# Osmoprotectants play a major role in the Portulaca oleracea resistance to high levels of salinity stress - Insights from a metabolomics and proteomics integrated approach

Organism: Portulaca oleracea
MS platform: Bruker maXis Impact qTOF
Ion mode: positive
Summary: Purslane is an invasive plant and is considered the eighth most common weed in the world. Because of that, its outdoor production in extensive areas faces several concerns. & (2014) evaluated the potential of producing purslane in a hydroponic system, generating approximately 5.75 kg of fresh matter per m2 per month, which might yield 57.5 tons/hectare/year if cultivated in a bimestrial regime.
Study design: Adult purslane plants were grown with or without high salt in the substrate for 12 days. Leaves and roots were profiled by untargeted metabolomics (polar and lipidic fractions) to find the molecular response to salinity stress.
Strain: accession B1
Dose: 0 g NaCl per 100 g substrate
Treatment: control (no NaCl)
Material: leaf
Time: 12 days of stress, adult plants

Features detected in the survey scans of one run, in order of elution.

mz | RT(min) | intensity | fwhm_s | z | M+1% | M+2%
369.351 | 13.80 | 8.7e2 | 5 | - | - | -
797.245 | 13.80 | 8.1e2 | 3 | - | - | -
854.726 | 13.82 | 1.0e3 | 11 | - | - | -
444.378 | 13.83 | 9.5e2 | 7 | - | - | -
661.815 | 13.83 | 9.3e2 | 5 | - | - | -
664.464 | 13.84 | 1.1e3 | 49 | - | - | -
896.643 | 13.84 | 1.0e3 | 29 | - | - | -
894.653 | 13.84 | 9.8e2 | 11 | - | - | -
835.941 | 13.84 | 8.6e2 | 7 | - | - | -
583.543 | 13.84 | 1.1e3 | 10 | - | - | -
777.899 | 13.84 | 1.1e3 | 20 | - | - | -
300.290 | 13.85 | 1.8e3 | 12 | - | - | -
507.515 | 13.86 | 8.7e2 | 6 | - | - | -
700.510 | 13.87 | 8.8e2 | 12 | - | - | -
766.652 | 13.87 | 8.4e2 | 12 | - | - | -
855.621 | 13.88 | 1.2e3 | 2 | - | - | -
344.228 | 13.88 | 9.8e2 | 35 | - | - | -
388.255 | 13.89 | 1.4e3 | 13 | - | - | -
867.620 | 13.89 | 1.0e3 | 12 | - | - | -
522.599 | 13.89 | 8.5e2 | 7 | - | - | -
778.233 | 13.89 | 9.8e2 | 20 | - | - | -
781.061 | 13.89 | 8.7e2 | 10 | - | - | -
894.319 | 13.89 | 8.2e2 | 7 | - | - | -
308.195 | 13.90 | 9.1e2 | 7 | - | - | -
654.333 | 13.91 | 1.0e3 | 15 | - | - | -
741.597 | 13.92 | 1.1e3 | 12 | - | - | -
681.495 | 13.93 | 1.1e3 | 20 | - | - | -
509.849 | 13.93 | 8.7e2 | 11 | - | - | -
299.259 | 13.93 | 1.0e3 | 41 | - | - | -
955.187 | 13.93 | 8.6e2 | 16 | - | - | -
486.306 | 13.93 | 8.2e2 | 7 | - | - | -
503.481 | 13.94 | 1.2e3 | 14 | - | - | -
925.664 | 13.96 | 8.8e2 | 10 | - | - | -
809.580 | 13.97 | 1.1e3 | 19 | - | - | -
816.594 | 13.97 | 1.0e3 | 5 | - | - | -
481.498 | 13.98 | 1.3e3 | 13 | - | - | -
306.895 | 13.98 | 1.3e3 | 59 | - | - | -
700.845 | 13.98 | 1.1e3 | 22 | - | - | -
838.601 | 13.98 | 8.4e2 | 27 | - | - | -
818.614 | 13.98 | 8.2e2 | 10 | - | - | -
874.970 | 13.98 | 1.2e3 | 11 | - | - | -
521.530 | 13.98 | 8.2e2 | 8 | - | - | -
421.478 | 13.99 | 1.3e3 | 14 | - | - | -
797.582 | 13.99 | 1.2e3 | 19 | - | - | -
719.855 | 13.99 | 9.6e2 | 4 | - | - | -
855.623 | 13.99 | 9.1e2 | 11 | - | - | -
833.586 | 14.00 | 1.3e3 | 12 | - | - | -
519.453 | 14.00 | 1.2e3 | 11 | - | - | -
438.379 | 14.00 | 9.3e2 | 15 | - | - | -
913.666 | 14.01 | 8.4e2 | 9 | - | - | -
327.079 | 14.01 | 8.3e2 | 5 | - | - | -
817.609 | 14.02 | 1.5e3 | 13 | - | - | -
814.663 | 14.02 | 1.2e3 | 9 | - | - | -
954.686 | 14.02 | 8.2e2 | 11 | - | - | -
780.559 | 14.03 | 1.0e3 | 39 | - | - | -
863.656 | 14.03 | 8.3e2 | 6 | - | - | -
834.590 | 14.04 | 1.2e3 | 8 | - | - | -
836.275 | 14.04 | 9.6e2 | 16 | 3 | 79 | -
983.707 | 14.04 | 9.2e2 | 20 | - | - | -
842.726 | 14.05 | 1.0e3 | 17 | - | - | -
654.621 | 14.07 | 1.1e3 | 16 | - | - | -
367.114 | 14.07 | 8.6e2 | 16 | - | - | -
308.194 | 14.07 | 8.5e2 | 8 | - | - | -
369.352 | 14.08 | 1.2e3 | 15 | - | - | -
741.596 | 14.08 | 1.0e3 | 18 | - | - | -
739.540 | 14.08 | 9.4e2 | 6 | - | - | -
926.165 | 14.08 | 8.3e2 | 15 | - | - | -
630.584 | 14.09 | 1.4e3 | 10 | - | - | -
797.915 | 14.09 | 8.6e2 | 14 | - | - | -
1012.728 | 14.09 | 8.4e2 | 18 | - | - | -
533.530 | 14.10 | 1.0e3 | 3 | - | - | -
662.150 | 14.10 | 9.0e2 | 7 | - | - | -
700.509 | 14.10 | 8.3e2 | 9 | - | - | -
361.028 | 14.11 | 8.8e2 | 27 | - | - | -
896.644 | 14.13 | 9.8e2 | 21 | - | - | -
688.662 | 14.14 | 9.2e2 | 11 | - | - | -
984.208 | 14.14 | 8.0e2 | 17 | - | - | -
720.192 | 14.15 | 8.9e2 | 9 | - | - | -
300.896 | 14.16 | 1.1e3 | 18 | - | - | -
817.263 | 14.16 | 8.6e2 | 8 | - | - | -
675.549 | 14.17 | 9.9e2 | 15 | - | - | -
1024.835 | 14.17 | 9.3e2 | 10 | - | - | -
723.019 | 14.17 | 8.0e2 | 4 | - | - | -
894.318 | 14.18 | 8.0e2 | 12 | - | - | -
810.083 | 14.18 | 1.1e3 | 11 | - | - | -
353.267 | 14.18 | 9.5e2 | 4 | - | - | -
855.958 | 14.18 | 8.6e2 | 7 | - | - | -
739.204 | 14.19 | 8.4e2 | 6 | - | - | -
468.391 | 14.21 | 8.0e2 | 25 | - | - | -
367.115 | 14.22 | 9.1e2 | 7 | - | - | -
925.665 | 14.22 | 8.8e2 | 31 | - | - | -
489.806 | 14.23 | 1.2e3 | 5 | - | - | -
509.850 | 14.23 | 9.4e2 | 16 | - | - | -
458.263 | 14.23 | 8.0e2 | 13 | - | - | -
420.321 | 14.23 | 8.9e2 | 6 | - | - | -
1013.227 | 14.23 | 8.7e2 | 17 | - | - | -
722.517 | 14.23 | 8.5e2 | 5 | - | - | -
751.540 | 14.27 | 1.1e3 | 8 | - | - | -
482.406 | 14.27 | 1.0e3 | 33 | - | - | -
894.318 | 14.28 | 8.0e2 | 12 | - | - | -
816.929 | 14.28 | 1.0e3 | 32 | - | - | -
704.635 | 14.28 | 8.7e2 | 11 | - | - | -
550.630 | 14.29 | 1.0e3 | 15 | - | - | -
752.041 | 14.29 | 9.8e2 | 7 | - | - | -
867.622 | 14.29 | 9.3e2 | 24 | 2 | 108 | -
438.381 | 14.29 | 8.8e2 | 7 | - | - | -
441.299 | 14.30 | 1.4e3 | 39 | - | - | -
377.327 | 14.30 | 8.0e2 | 3 | - | - | -
344.230 | 14.31 | 9.0e2 | 7 | - | - | -
430.913 | 14.31 | 8.5e2 | 6 | - | - | -
836.276 | 14.31 | 8.0e2 | 16 | - | - | -
509.851 | 14.32 | 9.2e2 | 18 | - | - | -
397.272 | 14.32 | 8.9e2 | 4 | - | - | -
995.867 | 14.32 | 8.1e2 | 3 | - | - | -
954.686 | 14.33 | 9.1e2 | 10 | - | - | -
778.234 | 14.33 | 9.9e2 | 36 | - | - | -
410.387 | 14.35 | 9.0e2 | 14 | - | - | -
355.012 | 14.35 | 8.3e2 | 7 | - | - | -
664.468 | 14.36 | 9.7e2 | 19 | - | - | -
839.102 | 14.36 | 8.8e2 | 47 | - | - | -
424.898 | 14.37 | 9.6e2 | 16 | - | - | -
875.302 | 14.38 | 9.3e2 | 4 | - | - | -
353.267 | 14.38 | 8.3e2 | 9 | - | - | -
897.145 | 14.38 | 1.2e3 | 19 | - | - | -
758.554 | 14.38 | 9.2e2 | 4 | - | - | -
700.511 | 14.38 | 8.8e2 | 3 | - | - | -
1014.799 | 14.39 | 1.1e3 | 27 | - | - | -
1012.728 | 14.39 | 1.0e3 | 4 | - | - | -
369.352 | 14.39 | 9.2e2 | 22 | - | - | -
495.834 | 14.39 | 8.8e2 | 8 | - | - | -
1010.848 | 14.40 | 1.5e3 | 26 | - | - | -
470.334 | 14.40 | 1.2e3 | 86 | - | - | -
777.898 | 14.40 | 8.5e2 | 13 | - | - | -
855.624 | 14.42 | 8.7e2 | 7 | - | - | -
329.173 | 14.43 | 1.7e3 | 50 | - | - | -
523.866 | 14.43 | 1.0e3 | 25 | - | - | -
955.186 | 14.43 | 9.6e2 | 22 | - | - | -
433.333 | 14.43 | 9.6e2 | 4 | - | - | -
1013.796 | 14.43 | 1.3e3 | 29 | - | - | -
759.223 | 14.43 | 1.3e3 | 136 | - | - | -
535.545 | 14.43 | 1.1e3 | 10 | - | - | -
1013.231 | 14.43 | 9.0e2 | 24 | - | - | -
781.061 | 14.43 | 8.7e2 | 13 | - | - | -
438.380 | 14.44 | 9.0e2 | 15 | - | - | -
486.308 | 14.44 | 9.0e2 | 6 | - | - | -
623.031 | 14.44 | 8.8e2 | 8 | - | - | -
792.710 | 14.45 | 8.5e2 | 9 | - | - | -
838.600 | 14.46 | 9.8e2 | 7 | - | - | -
430.913 | 14.46 | 8.4e2 | 5 | - | - | -
720.192 | 14.48 | 9.9e2 | 19 | - | - | -
336.931 | 14.48 | 1.1e3 | 6 | - | - | -
642.805 | 14.48 | 9.8e2 | 5 | - | - | -
539.451 | 14.48 | 8.9e2 | 8 | - | - | -
926.165 | 14.48 | 8.4e2 | 7 | - | - | -
344.229 | 14.48 | 8.1e2 | 7 | - | - | -
839.102 | 14.50 | 1.4e3 | 10 | - | - | -
445.379 | 14.50 | 1.3e3 | 35 | - | - | -
894.654 | 14.50 | 8.1e2 | 12 | - | - | -
892.676 | 14.53 | 1.9e3 | 10 | - | - | -
719.857 | 14.53 | 1.3e3 | 32 | - | - | -
739.205 | 14.53 | 8.0e2 | 14 | - | - | -
838.602 | 14.53 | 9.4e2 | 2 | - | - | -
871.751 | 14.55 | 1.8e3 | 13 | - | - | -
722.519 | 14.55 | 8.1e2 | 4 | - | - | -
300.896 | 14.56 | 9.6e2 | 19 | - | - | -
523.867 | 14.56 | 8.7e2 | 7 | - | - | -
1521.975 | 14.57 | 8.0e2 | 4 | - | - | -
1029.766 | 14.58 | 1.0e3 | 26 | - | - | -
983.708 | 14.58 | 9.3e2 | 8 | 2 | 86 | -
758.223 | 14.59 | 8.0e2 | 27 | - | - | -
681.495 | 14.61 | 8.5e2 | 14 | - | - | -
430.914 | 14.61 | 8.3e2 | 13 | - | - | -
701.615 | 14.62 | 1.5e3 | 32 | - | - | -
954.687 | 14.62 | 9.2e2 | 29 | - | - | -
468.391 | 14.63 | 8.6e2 | 8 | - | - | -
308.193 | 14.63 | 8.2e2 | 7 | - | - | -
751.538 | 14.63 | 9.2e2 | 19 | - | - | -
722.514 | 14.63 | 8.2e2 | 3 | - | - | -
549.408 | 14.64 | 1.2e3 | 68 | - | - | -
299.260 | 14.65 | 1.3e3 | 16 | - | - | -
780.559 | 14.65 | 1.0e3 | 17 | - | - | -
926.167 | 14.65 | 8.2e2 | 9 | - | - | -
696.659 | 14.68 | 2.1e3 | 27 | - | - | -
482.406 | 14.68 | 9.8e2 | 35 | - | - | -
752.040 | 14.68 | 8.9e2 | 4 | - | - | -
758.553 | 14.70 | 9.3e2 | 11 | - | - | -
797.583 | 14.70 | 8.6e2 | 14 | 3 | 109 | -
723.019 | 14.70 | 8.4e2 | 3 | - | - | -
855.626 | 14.71 | 9.2e2 | 11 | - | - | -
955.188 | 14.71 | 8.9e2 | 9 | - | - | -
877.670 | 14.72 | 1.0e3 | 6 | - | - | -
838.602 | 14.72 | 9.9e2 | 23 | - | - | -
1012.731 | 14.72 | 8.6e2 | 3 | - | - | -
923.014 | 14.73 | 1.4e3 | 150 | - | - | -
361.029 | 14.73 | 8.9e2 | 5 | - | - | -
911.807 | 14.73 | 8.6e2 | 8 | - | - | -
700.844 | 14.73 | 1.2e3 | 33 | - | - | -
739.205 | 14.73 | 9.1e2 | 11 | - | - | -
644.600 | 14.76 | 1.3e3 | 15 | - | - | -
433.333 | 14.76 | 1.1e3 | 22 | - | - | -
